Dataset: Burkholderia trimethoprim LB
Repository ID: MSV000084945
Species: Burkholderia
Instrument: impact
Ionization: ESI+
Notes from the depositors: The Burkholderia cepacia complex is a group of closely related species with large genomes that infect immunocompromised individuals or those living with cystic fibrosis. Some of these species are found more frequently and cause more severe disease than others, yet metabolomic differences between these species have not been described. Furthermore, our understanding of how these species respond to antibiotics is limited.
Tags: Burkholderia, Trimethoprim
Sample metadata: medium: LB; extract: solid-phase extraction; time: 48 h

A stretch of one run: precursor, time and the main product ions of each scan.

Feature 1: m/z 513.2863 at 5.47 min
472.3020,6  455.2728,16  454.7567,8  427.2795,8  414.7289,13  414.2269,30  358.2208,7  345.1925,7  344.1885,40  342.1884,21  246.1225,12  245.1187,100  227.1072,16  217.1381,16  199.1480,17  199.1118,12  197.1322,8  195.1170,7  171.1527,18  169.1369,6  126.0578,6  120.0834,18  118.0888,10  101.0733,6  86.0985,6  84.0464,9  72.0825,15  70.0669,40

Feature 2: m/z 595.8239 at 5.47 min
595.8290,31  339.1738,23  316.1925,5  311.1778,24  308.2047,6  245.1332,11  244.1711,12  244.1346,9  230.1181,8  229.1594,8  216.1469,11  215.1436,100  214.1220,5  197.1318,7  186.1292,7  183.1535,8  169.1371,8  116.0733,9  86.0982,37  84.0460,6  70.0670,48

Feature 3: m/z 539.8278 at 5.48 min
530.8347,8  474.2893,10  435.2432,8  424.7559,12  328.2306,14  251.1566,9  244.1334,39  229.1592,16  226.1236,11  223.1601,8  215.1430,59  211.1486,39  197.1319,7  183.1530,42  169.1380,13  147.0792,14  132.1045,23  126.0581,7  116.0730,45  110.0736,18  86.0985,58  70.0670,100

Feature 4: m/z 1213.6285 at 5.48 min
787.4423,6  786.4379,14  673.3508,2  639.3664,4  594.3367,2  576.2971,2  575.2946,6  526.2827,3  508.3231,3  430.2278,4  429.2259,21  428.2228,100  395.2369,4  331.1681,4  296.1671,2  211.1486,2

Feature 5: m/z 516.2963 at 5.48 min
456.2722,15  455.7595,13  415.2296,16  346.1940,14  345.1911,35  344.1894,47  343.1911,14  342.1891,15  247.1252,18  246.1223,43  245.1191,100  229.1591,23  227.1072,28  218.1412,14  217.1376,20  199.1479,21  199.1118,20  197.1325,16  171.1524,22  120.0830,28  118.0885,25  116.0735,16  101.0735,12  86.0988,15  84.0465,20  72.0822,29  71.0700,14  70.0668,94

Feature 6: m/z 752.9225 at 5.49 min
751.3817,11  744.4263,4  654.3770,16  653.3752,41  638.3673,7  537.3155,4  453.2554,14  425.2595,4  395.2733,8  376.1953,4  361.2011,5  360.1988,59  341.1710,5  340.1684,20  316.1930,13  296.2029,19  263.1453,7  245.1223,5  230.1176,5  229.1585,4  226.1225,14  217.1228,7  216.1464,11  215.1431,100  197.1318,10  173.1320,4  169.1365,5  70.0668,16

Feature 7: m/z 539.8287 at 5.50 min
539.8353,11  532.2980,9  485.7968,10  484.8069,11  474.2885,14  435.2443,15  424.7551,17  328.2292,14  326.2145,11  251.1560,13  244.1338,18  229.1585,15  223.1600,11  215.1436,22  211.1482,53  199.1117,9  197.1330,12  183.1523,63  169.1372,14  132.1046,35  126.0578,14  116.0730,68  110.0736,27  101.0731,7  98.0623,9  86.0983,55  70.0669,100

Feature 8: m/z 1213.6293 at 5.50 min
787.4399,6  786.4383,15  673.3527,2  639.3685,5  594.3369,3  575.2952,6  526.2823,2  508.3247,3  430.2286,3  429.2257,19  428.2226,100  395.2375,4  331.1671,3  296.1664,2  211.1489,2

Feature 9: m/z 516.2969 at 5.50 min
456.2769,13  455.7585,16  346.1935,19  345.1920,40  344.1889,58  343.1910,14  342.1890,17  247.1315,13  246.1247,30  245.1217,53  229.1595,26  229.1223,18  228.1101,14  227.1068,37  218.1406,13  217.1380,22  199.1118,29  197.1319,18  169.1379,17  126.0574,13  120.0834,27  118.0885,31  116.0730,19  86.0982,17  84.0459,23  72.0824,25  71.0701,16  70.0670,100

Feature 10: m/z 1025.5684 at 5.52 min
927.5165,12  926.5150,23  827.4448,17  683.4077,32  682.4055,84  654.4109,22  584.3376,32  583.3347,100  571.3714,12  555.3436,22  554.3439,40  526.3485,13  486.2797,25  472.2489,17  456.2766,14  455.2731,51  454.2373,19  441.2578,23  427.2776,12  413.2617,11  358.2187,13  344.1877,42  342.1871,27  294.1863,14  245.1316,13  197.1315,48  169.1363,31  70.0665,14

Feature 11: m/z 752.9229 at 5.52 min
752.9332,45  751.3797,15  654.3765,16  653.3723,43  638.3648,9  453.2545,11  425.2598,5  395.2732,11  367.2754,6  361.2007,13  360.1984,100  340.1678,20  316.1916,13  296.2026,36  289.2197,8  263.1435,20  261.1280,6  245.1198,8  230.1181,6  229.1586,6  226.1231,14  217.1245,10  216.1457,10  215.1429,93  197.1321,19  173.1323,5  169.1364,10  70.0668,18

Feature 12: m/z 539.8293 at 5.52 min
532.3011,11  485.7979,14  484.8073,14  474.2903,20  435.2437,14  425.2570,9  424.7548,10  407.2497,9  328.2283,15  326.2136,8  251.1551,12  244.1339,10  229.1598,12  223.1609,7  215.1424,10  211.1483,49  199.1110,9  197.1317,8  183.1522,53  169.1372,18  132.1044,38  126.0575,10  116.0726,61  110.0732,25  98.0621,9  86.0981,55  70.0667,100

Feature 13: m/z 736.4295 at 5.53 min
736.4404,12  244.1322,4  214.1304,11  213.1270,100  212.1059,5  211.1480,6  183.1530,6  116.0729,8  70.0669,11

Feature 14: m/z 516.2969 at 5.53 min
514.2989,14  456.2751,12  455.7599,18  346.1935,19  345.1917,47  344.1879,72  342.1874,16  247.1339,13  246.1340,21  245.1281,34  229.1584,21  229.1209,18  228.1092,20  227.1066,37  218.1401,13  217.1368,22  200.1149,15  199.1114,29  197.1322,24  169.1364,19  120.0833,28  118.0887,41  116.0729,17  86.0985,19  84.0462,19  72.0821,27  71.0700,13  70.0666,100

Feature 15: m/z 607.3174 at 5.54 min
598.8223,6  598.3220,7  575.2920,9  555.3079,10  554.8058,18  526.2779,8  508.3238,7  429.2245,24  428.2213,100  395.2364,11  331.1671,26  323.1774,16  314.1396,9  298.1812,7  296.1651,10  234.1117,7  230.1172,6  226.1228,18  217.0856,7  212.1437,10  211.1475,12  195.1161,13  183.1525,15  126.0570,6  120.0829,19  115.0885,6  106.0525,7  70.0666,44

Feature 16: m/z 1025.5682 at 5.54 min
927.5172,12  926.5145,26  683.4083,36  682.4052,100  654.4092,25  584.3375,33  583.3344,100  571.3703,13  555.3441,22  554.3438,43  526.3480,14  486.2795,25  472.2485,17  456.2763,13  455.2731,48  455.2307,10  454.2370,21  441.2570,24  427.2775,11  413.2616,12  358.2190,13  344.1874,43  342.1872,26  294.1859,15  245.1319,13  197.1316,49  169.1362,34  70.0666,14

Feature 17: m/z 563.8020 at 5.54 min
526.2799,6  488.2592,8  442.2466,4  395.2361,7  367.2410,4  343.1944,4  342.1907,19  341.1881,100  298.1802,6  296.1655,7  280.1701,5  278.1549,4  245.1355,9  244.1333,75  229.1582,4  227.1068,7  211.1483,10  199.1121,6  195.1159,5  183.1519,11  181.1011,4  167.1206,3  147.0787,14  126.0569,6  120.0830,19  98.0619,3  86.0982,7  70.0666,42

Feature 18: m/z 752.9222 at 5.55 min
751.3823,10  654.3750,5  653.3736,15  492.3248,3  459.2681,2  453.2535,3  395.2723,11  367.2758,5  361.2018,11  360.1981,100  340.1675,7  326.1755,2  316.1923,4  297.2041,4  296.2022,36  289.2179,3  264.1451,2  263.1434,18  261.1275,3  233.1320,2  229.1579,3  226.1212,4  216.1449,4  215.1424,29  197.1319,17  183.1530,2  169.1366,8  70.0661,6

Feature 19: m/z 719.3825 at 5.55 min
604.3306,28  491.2423,58  473.2335,41  455.2217,20  404.2099,28  386.2000,30  313.1217,18  273.1854,27  262.1077,23  244.0964,32  229.1588,46  228.1630,19  227.1790,25  219.0660,20  213.1261,24  209.1694,17  183.1520,29  173.1306,22  131.0837,64  116.0726,74  114.0570,18  86.0980,59  86.0618,100  70.0665,63

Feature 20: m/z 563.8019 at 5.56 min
563.8099,28  526.2800,5  508.3228,5  488.2579,8  442.2502,4  395.2357,8  367.2410,5  344.1867,4  342.1902,18  341.1876,100  298.1817,6  296.1655,10  280.1701,4  278.1542,4  245.1353,15  244.1333,71  227.1074,7  211.1472,12  199.1106,8  195.1162,6  183.1520,11  181.1004,5  147.0787,14  126.0565,7  120.0831,18  104.0542,3  86.0981,7  70.0666,41

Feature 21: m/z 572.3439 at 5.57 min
474.2867,8  473.2840,29  377.2315,8  376.2293,28  360.1971,7  342.1873,6  302.1545,4  279.1757,25  263.1450,8  245.1327,38  244.1341,5  229.1581,7  218.1410,7  217.1373,52  198.1342,5  197.1319,39  195.1171,11  169.1365,41  167.1197,5  126.0570,20  120.0829,37  116.0728,6  110.0735,4  98.0618,20  86.0976,7  72.0821,13  71.0700,5  70.0666,100

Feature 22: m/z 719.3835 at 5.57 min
719.3940,100  491.2453,11  473.2304,9  386.1996,8  244.0969,11  229.1584,15  219.0643,5  213.1272,7  183.1512,7  131.0837,11  116.0729,18  110.0723,9  86.0981,16  86.0619,14  70.0662,17

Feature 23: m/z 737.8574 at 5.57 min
678.8414,4  678.3362,4  541.3067,5  330.2074,5  312.1965,3  229.1586,4  217.0852,4  214.1298,10  213.1269,100  212.1062,8  211.1474,5  200.1427,4  183.1525,6  116.0733,7  86.0985,3  72.0825,2  70.0666,15

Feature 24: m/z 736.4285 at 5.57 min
678.8386,5  678.3356,4  541.3062,4  330.2067,3  312.1973,4  261.1270,3  244.1356,3  229.1597,4  217.0869,3  214.1295,9  213.1268,100  212.1062,6  211.1476,3  200.1436,3  183.1519,6  116.0725,5  86.0979,3  70.0667,12

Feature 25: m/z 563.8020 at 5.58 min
563.8104,25  526.2778,4  508.3218,5  488.2580,8  442.2484,5  395.2345,8  344.1870,8  342.1903,18  341.1877,100  298.1819,6  296.1661,8  280.1694,5  278.1550,4  245.1341,13  244.1331,73  227.1065,9  211.1476,14  199.1109,7  195.1162,6  183.1516,11  181.1004,4  147.0786,14  130.0513,4  126.0571,6  120.0826,22  98.0617,5  86.0980,9  70.0665,49

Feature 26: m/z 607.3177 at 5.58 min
598.8189,7  598.3233,8  575.2914,8  555.8056,7  555.3059,13  554.8049,22  508.3219,8  429.2243,26  428.2210,100  395.2353,10  331.1670,30  323.1773,18  314.1404,8  298.1818,7  296.1653,9  234.1117,9  230.1174,11  226.1221,22  217.0850,7  212.1431,10  211.1475,14  195.1151,12  183.1522,20  126.0574,9  120.0828,24  115.0883,7  106.0513,7  70.0665,60

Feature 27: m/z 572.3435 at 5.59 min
474.2849,8  473.2857,34  377.2316,7  376.2300,35  360.1986,11  302.1579,12  279.1743,28  263.1437,11  245.1318,33  244.1333,8  229.1598,10  217.1368,52  197.1315,46  195.1157,12  169.1362,41  126.0570,27  120.0824,43  116.0730,6  98.0616,23  86.0986,10  72.0826,13  70.0665,100

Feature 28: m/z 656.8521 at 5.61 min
656.8615,70  648.3586,8  647.8582,12  639.3620,21  598.3207,13  528.2945,29  527.2906,100  526.2787,9  508.3203,13  430.2365,17  395.2347,16  323.1772,23  296.1656,13  245.1228,9  244.1331,16  226.1222,31  212.1446,17  211.1475,22  206.1251,11  205.1214,85  195.1160,9  183.1513,26  159.1154,19  120.0825,28  118.0885,24  86.0982,15  72.0823,12  70.0664,69

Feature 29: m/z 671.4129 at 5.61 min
671.4218,57  669.3805,4  475.2885,5  474.2855,28  473.2829,100  377.2310,8  376.2292,31  361.1999,3  360.1978,11  342.1870,5  280.1797,4  279.1740,22  263.1435,5  246.1349,6  245.1322,35  229.1579,5  218.1401,5  217.1366,35  199.1463,5  195.1162,10  171.1518,10  167.1205,5  126.0569,13  120.0825,24  116.0719,2  98.0616,7  72.0818,4  70.0666,25

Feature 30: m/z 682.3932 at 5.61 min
327.2158,2  326.2129,16  312.1970,3  308.2011,3  243.1372,3  229.1583,14  215.1357,5  214.1299,24  213.1265,100  211.1466,4  197.1306,3  195.1152,2  183.1519,4  169.1358,2  126.0569,3  116.0722,9  86.0978,6  72.0821,3  70.0662,19

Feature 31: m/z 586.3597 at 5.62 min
474.2848,12  473.2848,33  376.2285,29  326.2146,9  308.2024,14  279.1743,21  229.1581,13  212.1506,10  211.1477,94  195.1154,19  184.1558,13  183.1521,100  126.0565,28  120.0822,9  98.0618,21  86.0978,58  70.0663,98

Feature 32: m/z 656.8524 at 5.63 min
648.3566,9  647.8548,12  639.3626,15  598.3219,12  528.2937,24  527.2909,100  526.2781,9  508.3216,11  430.2361,17  410.2104,8  395.2359,17  323.1765,23  296.1667,14  245.1324,8  244.1341,9  226.1221,26  212.1426,17  211.1475,16  206.1254,9  205.1213,75  195.1154,12  183.1522,22  159.1150,15  120.0829,23  118.0884,19  115.0880,8  86.0982,8  70.0666,62

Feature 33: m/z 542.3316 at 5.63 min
485.7963,10  484.8082,11  435.2411,18  395.2349,10  361.1997,18  360.1978,95  331.1674,8  298.1810,9  263.1433,46  251.1536,9  245.1175,14  230.1167,19  229.1587,10  215.1426,10  211.1471,44  199.1111,10  197.1310,20  183.1517,46  169.1359,17  132.1042,8  126.0563,9  120.0822,9  119.0836,9  116.0721,70  110.0734,30  86.0981,53  72.0820,11  70.0664,100

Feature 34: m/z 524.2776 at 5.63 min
475.2500,16  474.7500,22  229.1578,14  217.1369,14  197.1312,48  169.1361,38  120.0830,10  116.0723,13  98.0620,14  72.0821,14  70.0664,100

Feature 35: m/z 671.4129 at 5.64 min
671.4213,61  475.2890,4  474.2859,31  473.2827,100  377.2323,7  376.2289,33  360.1974,12  342.1863,8  280.1776,4  279.1749,28  263.1434,4  246.1357,6  245.1323,37  229.1583,4  218.1409,5  217.1367,34  199.1474,7  197.1308,2  195.1159,10  171.1516,11  167.1205,7  126.0573,15  121.0859,2  120.0827,24  98.0620,7  72.0821,4  70.0665,27

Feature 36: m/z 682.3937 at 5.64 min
326.2126,8  312.1956,3  308.2007,3  243.1390,2  229.1586,9  215.1362,3  214.1296,23  213.1265,100  211.1479,4  197.1312,4  183.1519,4  169.1357,2  126.0564,2  116.0723,9  98.0614,2  86.0981,3  72.0819,3  70.0664,19

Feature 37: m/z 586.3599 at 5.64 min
586.3682,100  474.2867,5  473.2833,20  376.2292,19  326.2148,5  308.2021,6  279.1742,12  229.1568,8  215.1425,5  212.1513,6  211.1468,51  195.1163,10  184.1553,6  183.1519,58  126.0573,17  98.0618,18  86.0978,36  70.0664,57

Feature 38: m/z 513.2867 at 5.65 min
472.2987,7  472.2469,7  455.2651,25  454.7534,24  441.2563,13  440.7563,7  427.2761,7  390.2315,8  358.2178,7  345.1893,17  344.1861,100  342.1862,18  326.1754,10  245.1317,24  229.1211,12  227.1056,31  217.1366,18  199.1104,26  197.1310,19  195.1152,5  169.1358,15  120.0825,12  118.0878,25  101.0724,9  86.0978,8  84.0457,11  72.0820,14  70.0663,48

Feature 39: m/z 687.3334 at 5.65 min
687.3412,53  679.3318,3  678.8314,6  678.3362,4  619.2789,6  535.2313,3  534.2263,10  516.2170,3  441.2604,7  440.2554,29  343.2029,4  314.1527,3  309.1502,5  288.1230,12  244.1329,3  230.1606,12  229.1576,100  217.0846,19  213.1258,3  212.1059,15  189.0893,5  185.0943,4  184.1102,3  183.1518,5  167.0840,7  120.0827,3  86.0979,4  70.0664,22

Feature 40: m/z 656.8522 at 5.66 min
656.8597,66  648.3560,9  647.8550,11  639.3591,20  598.8231,8  598.3201,13  528.2921,27  527.2891,100  526.2762,10  508.3201,13  430.2353,18  410.2084,7  395.2337,16  323.1769,20  296.1643,14  226.1212,21  212.1427,15  211.1469,18  205.1209,72  198.1265,7  195.1155,9  183.1515,20  159.1152,12  120.0826,21  118.0879,15  115.0881,7  72.0818,7  70.0664,50

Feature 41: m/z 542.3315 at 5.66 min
542.3377,100  484.8046,6  435.2416,5  361.1988,7  360.1967,36  298.1812,6  263.1433,22  251.1524,5  245.1183,8  230.1168,8  229.1569,5  211.1475,21  199.1106,6  197.1315,8  195.1138,4  183.1517,28  169.1359,7  132.1037,6  129.1042,5  126.0569,7  120.0819,5  119.0837,4  116.0719,35  110.0724,12  98.0614,5  86.0979,19  72.0819,6  70.0662,52

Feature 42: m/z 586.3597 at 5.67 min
586.3660,100  474.2858,6  473.2821,20  376.2279,18  308.2004,8  279.1743,10  229.1583,10  217.1353,6  211.1471,51  197.1306,5  195.1150,9  184.1554,8  183.1521,62  167.1198,6  126.0569,19  98.0616,12  86.0977,46  70.0662,63

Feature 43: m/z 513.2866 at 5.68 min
513.2938,11  472.2983,7  472.2460,7  455.2650,24  454.7533,22  441.2561,13  440.7560,7  427.2761,8  390.2304,9  358.2173,8  345.1885,17  344.1856,100  342.1858,18  326.1751,11  245.1313,24  229.1208,13  227.1051,31  217.1360,19  199.1099,27  197.1308,20  169.1355,17  120.0823,12  118.0877,26  101.0723,9  86.0978,8  84.0457,12  72.0818,14  70.0662,50

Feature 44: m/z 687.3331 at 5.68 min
687.3407,53  679.3313,4  678.8317,6  678.3356,3  619.2797,6  553.3423,2  535.2305,3  534.2265,9  516.2154,3  441.2588,8  440.2557,34  343.2010,5  314.1530,3  309.1497,6  288.1227,12  230.1604,12  229.1571,100  217.0844,22  212.1055,16  195.0787,3  189.0892,5  185.0941,4  184.1102,4  183.1517,4  167.0833,7  120.0823,2  86.0975,4  70.0661,22

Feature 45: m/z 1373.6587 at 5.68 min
1373.6752,100  1146.5266,1  1145.5223,1  1025.5802,1  936.4315,1  935.4283,5  934.4260,11  917.4166,1  916.4167,2  821.3416,1  755.4052,1  554.3481,1  553.3425,2  441.2578,3  440.2560,13  229.1576,1  212.1056,1

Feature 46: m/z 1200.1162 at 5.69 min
1028.5868,4  1027.5842,17  1026.5811,52  1025.5779,100  935.4268,3  934.4250,7  683.4031,3  682.4032,6  441.2586,3  440.2551,13  229.1571,3

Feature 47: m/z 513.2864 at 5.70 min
513.2925,11  472.2977,6  472.2455,7  455.2632,22  454.7523,21  441.2555,13  440.7551,7  427.2756,7  390.2299,7  358.2172,7  345.1884,17  344.1850,100  342.1855,18  326.1747,10  245.1311,23  229.1206,12  227.1050,31  217.1358,17  199.1097,27  197.1305,19  169.1353,16  120.0821,12  118.0875,26  101.0721,9  86.0976,7  84.0455,12  72.0818,14  70.0661,49

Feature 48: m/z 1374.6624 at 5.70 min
1374.6748,100  1356.6620,1  1146.5232,1  1145.5231,2  1086.5546,1  936.4324,2  935.4277,7  934.4250,15  917.4182,1  916.4191,2  821.3403,1  755.4051,1  668.3699,1  647.3134,1  554.3430,1  553.3417,3  441.2582,4  440.2548,18  229.1568,2  212.1064,1

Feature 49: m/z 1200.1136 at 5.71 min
1027.5844,18  1026.5802,64  1025.5775,100  934.4242,10  683.4033,3  682.4015,8  441.2595,4  440.2551,15  229.1576,4

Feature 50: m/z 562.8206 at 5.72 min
562.8253,13  472.2963,11  464.2584,23  463.7581,45  455.2706,23  405.2176,16  345.1884,15  344.1852,100  342.1859,44  341.1854,92  245.1312,34  244.1317,69  229.1210,18  227.1048,42  217.1356,18  211.1461,12  199.1459,41  199.1097,33  195.1144,14  171.1509,46  147.0778,13  126.0565,13  120.0818,35  118.0874,29  86.0977,13  84.0455,14  72.0817,37  70.0661,84

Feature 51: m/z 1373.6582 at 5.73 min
1373.6725,100  1356.6492,1  1146.5269,1  1145.5211,1  936.4271,1  935.4295,5  934.4250,11  916.4114,1  755.4003,1  553.3416,2  441.2579,2  440.2554,14  229.1572,1  212.1060,1
